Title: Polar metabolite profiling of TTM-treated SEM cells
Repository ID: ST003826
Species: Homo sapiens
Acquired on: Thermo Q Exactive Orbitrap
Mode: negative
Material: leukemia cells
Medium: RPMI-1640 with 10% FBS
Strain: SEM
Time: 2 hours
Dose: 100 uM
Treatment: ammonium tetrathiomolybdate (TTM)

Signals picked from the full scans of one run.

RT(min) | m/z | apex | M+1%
0.39 | 94.980 | 8.1e6 | -
0.53 | 94.980 | 8.0e6 | -
0.85 | 94.980 | 8.2e6 | -
0.95 | 94.980 | 8.1e6 | -
1.19 | 94.980 | 8.8e6 | -
1.29 | 194.905 | 9.1e6 | -
1.35 | 885.552 | 4.2e6 | 55
1.37 | 788.548 | 3.7e6 | 48
1.39 | 654.303 | 7.0e6 | 29
1.43 | 94.980 | 8.5e6 | -
1.45 | 374.245 | 5.0e6 | 24
1.47 | 311.168 | 3.8e6 | 19
1.51 | 283.263 | 6.9e6 | 19
1.53 | 422.995 | 4.5e8 | 18
1.53 | 379.006 | 3.7e8 | 15
1.53 | 226.017 | 1.2e8 | 9
1.53 | 153.996 | 7.6e7 | 7
1.53 | 333.013 | 3.7e7 | 16
1.53 | 242.012 | 2.6e7 | 8
1.53 | 454.967 | 7.7e6 | 20
1.53 | 349.008 | 5.7e6 | 17
1.53 | 364.985 | 5.5e6 | 18
1.53 | 820.573 | 4.7e6 | 47
1.53 | 485.991 | 4.4e6 | 19
1.53 | 265.028 | 3.8e6 | 10
1.54 | 847.003 | 3.8e7 | 41
1.54 | 306.985 | 2.5e7 | 13
1.54 | 350.975 | 2.2e7 | 15
1.54 | 255.232 | 9.0e6 | 17
1.54 | 332.005 | 5.7e6 | -
1.54 | 846.590 | 3.9e6 | -
1.56 | 347.034 | 4.9e6 | 20
1.62 | 547.961 | 1.5e7 | 22
1.62 | 293.175 | 3.9e6 | -
1.70 | 157.123 | 3.9e6 | 11
1.76 | 192.048 | 4.0e6 | 10
2.16 | 197.009 | 5.7e6 | 9
2.16 | 195.029 | 3.9e6 | 10
2.22 | 169.991 | 9.2e6 | -
2.28 | 161.035 | 5.0e6 | 10
2.29 | 155.985 | 1.4e7 | 7
2.29 | 120.999 | 6.6e6 | -
2.31 | 646.986 | 1.1e7 | 28
2.31 | 199.975 | 3.7e6 | 9
2.39 | 178.992 | 6.0e7 | -
2.43 | 169.991 | 9.7e6 | -
2.43 | 164.989 | 6.7e6 | -
2.58 | 170.001 | 7.9e6 | 7
2.64 | 169.991 | 1.2e7 | -
2.64 | 164.989 | 8.5e6 | -
2.66 | 178.992 | 7.6e7 | 8
2.74 | 148.994 | 4.5e7 | -
2.74 | 193.007 | 2.7e7 | 8
2.74 | 222.981 | 2.3e7 | -
2.74 | 446.970 | 1.8e7 | 17
2.74 | 150.002 | 7.2e6 | -
2.74 | 227.019 | 5.1e6 | 10
2.74 | 122.007 | 3.9e6 | 6
2.80 | 120.999 | 9.2e6 | -
2.82 | 121.029 | 3.9e6 | 8
2.87 | 154.014 | 6.1e6 | 7
2.91 | 94.980 | 9.6e6 | -
3.03 | 458.908 | 6.8e7 | 17
3.03 | 164.989 | 7.7e6 | -
3.03 | 257.030 | 6.9e6 | 11
3.07 | 122.991 | 4.5e6 | -
3.09 | 127.003 | 3.6e6 | -
3.16 | 148.994 | 4.1e7 | -
3.16 | 122.991 | 1.6e7 | -
3.16 | 94.980 | 9.1e6 | -
3.16 | 410.959 | 5.8e6 | -
3.16 | 365.974 | 4.2e6 | 14
3.22 | 126.968 | 1.5e7 | -
3.24 | 94.980 | 9.2e6 | -
3.26 | 138.986 | 6.0e6 | -
3.30 | 152.989 | 1.1e8 | -
3.30 | 123.008 | 5.9e6 | -
3.30 | 294.960 | 5.8e6 | -
3.30 | 426.906 | 5.6e6 | 16
3.30 | 426.913 | 3.9e6 | -
3.33 | 107.991 | 1.2e7 | -
3.35 | 124.994 | 9.3e6 | 6
3.37 | 110.991 | 3.0e7 | -
3.37 | 142.963 | 9.9e6 | -
3.39 | 426.936 | 8.4e8 | 18
3.39 | 292.964 | 4.0e7 | 12
3.39 | 338.957 | 3.7e7 | 14
3.39 | 382.947 | 1.4e7 | -
3.41 | 122.991 | 4.1e7 | -
3.41 | 153.992 | 8.3e6 | -
3.41 | 854.885 | 7.5e6 | 37
3.41 | 430.926 | 4.8e6 | -
3.41 | 114.968 | 4.3e6 | -
3.43 | 228.950 | 3.8e7 | 5
3.43 | 110.991 | 3.4e7 | -
3.45 | 289.953 | 7.6e6 | -
3.45 | 139.989 | 5.0e6 | -
3.47 | 184.961 | 1.5e8 | 6
3.47 | 154.963 | 6.8e7 | 8
3.47 | 126.968 | 2.7e7 | 6
3.47 | 170.958 | 5.9e6 | -
3.47 | 291.956 | 5.9e6 | -
3.47 | 136.004 | 4.8e6 | -
3.49 | 822.911 | 1.8e7 | 39
3.49 | 229.958 | 9.4e6 | -
3.51 | 212.964 | 4.1e6 | -
3.55 | 145.014 | 7.3e6 | -
3.55 | 156.958 | 6.9e6 | -
3.56 | 123.998 | 4.6e6 | -
3.58 | 153.992 | 9.1e6 | 13
3.64 | 138.988 | 3.7e6 | -
3.76 | 494.889 | 1.9e7 | -
3.76 | 135.986 | 8.2e6 | -
3.76 | 461.981 | 6.2e6 | -
3.78 | 117.019 | 4.4e6 | -
3.79 | 122.991 | 6.4e7 | -
3.83 | 111.994 | 5.0e6 | -
3.85 | 154.995 | 3.6e6 | -
3.87 | 257.995 | 2.0e7 | -
3.87 | 126.968 | 9.4e6 | -
3.91 | 112.986 | 4.7e6 | -
3.91 | 812.921 | 4.3e6 | -
3.93 | 110.991 | 6.5e7 | -
3.95 | 278.983 | 3.5e6 | -
3.97 | 164.017 | 5.9e6 | -
3.99 | 140.981 | 2.2e7 | -
3.99 | 232.992 | 5.3e6 | -
4.01 | 122.991 | 7.3e7 | -
4.01 | 168.984 | 1.5e7 | -
4.06 | 154.984 | 1.3e7 | -
4.10 | 260.987 | 3.9e7 | -
4.10 | 216.978 | 1.2e7 | -
4.10 | 212.983 | 6.6e6 | -
4.12 | 139.989 | 3.3e7 | -
4.14 | 394.930 | 8.8e6 | -
4.16 | 352.980 | 6.3e6 | -
4.22 | 124.986 | 5.3e6 | -
4.22 | 257.959 | 4.8e6 | -
4.22 | 139.985 | 4.7e6 | -
4.24 | 257.967 | 2.7e7 | -
4.24 | 217.986 | 1.5e7 | -
4.24 | 175.009 | 8.2e6 | -
4.25 | 242.981 | 2.2e7 | -
4.25 | 188.983 | 3.7e6 | -
4.27 | 257.981 | 3.7e9 | -
4.27 | 138.986 | 5.2e8 | -
4.27 | 259.977 | 3.2e8 | -
4.27 | 229.986 | 3.1e8 | -
4.27 | 152.989 | 2.6e8 | 5
4.27 | 273.976 | 7.7e7 | 15
4.27 | 303.974 | 6.5e7 | -
4.27 | 231.989 | 3.7e7 | -
4.27 | 232.973 | 3.3e7 | -
4.27 | 231.982 | 3.1e7 | 18
4.27 | 123.994 | 6.9e6 | -
4.27 | 162.002 | 6.9e6 | -
4.29 | 227.004 | 2.4e7 | -
4.29 | 199.009 | 2.3e7 | -
4.29 | 107.991 | 1.8e7 | -
4.29 | 124.994 | 1.4e7 | -
4.29 | 153.992 | 1.2e7 | -
4.29 | 228.996 | 3.8e6 | -
4.33 | 213.991 | 2.2e7 | -
4.33 | 198.989 | 1.7e7 | -
4.33 | 172.022 | 1.5e7 | -
4.33 | 257.999 | 9.5e6 | -
4.33 | 261.973 | 5.0e6 | -
4.33 | 174.001 | 4.1e6 | -
4.35 | 350.975 | 3.5e8 | -
4.35 | 230.989 | 3.9e7 | -
4.35 | 139.989 | 3.6e7 | -
4.35 | 140.981 | 2.6e7 | -
4.35 | 308.990 | 1.1e7 | -
4.35 | 244.973 | 1.1e7 | -
4.35 | 201.991 | 8.8e6 | -
4.35 | 198.001 | 5.3e6 | -
4.35 | 94.996 | 4.4e6 | -
4.35 | 173.006 | 4.2e6 | -
4.37 | 260.980 | 4.7e7 | -
4.37 | 233.981 | 2.9e7 | -
4.37 | 257.970 | 2.9e7 | -
4.37 | 205.986 | 2.5e7 | -
4.37 | 304.977 | 1.1e7 | -
4.37 | 257.963 | 9.2e6 | -
4.37 | 261.995 | 7.1e6 | -
4.39 | 106.996 | 1.2e7 | -
4.39 | 205.974 | 4.1e6 | -
4.41 | 153.996 | 5.4e8 | -
4.41 | 258.984 | 5.1e8 | -
4.41 | 259.984 | 4.1e8 | -
4.41 | 351.978 | 5.2e7 | -
4.41 | 245.981 | 1.5e7 | -
4.41 | 309.984 | 1.1e7 | -
4.41 | 177.979 | 5.6e6 | -
4.41 | 202.986 | 4.3e6 | -
4.41 | 235.977 | 3.7e6 | -
4.43 | 398.955 | 7.6e6 | -
4.45 | 155.992 | 2.5e7 | -
4.45 | 394.986 | 1.4e7 | -
4.45 | 197.480 | 1.3e7 | 31
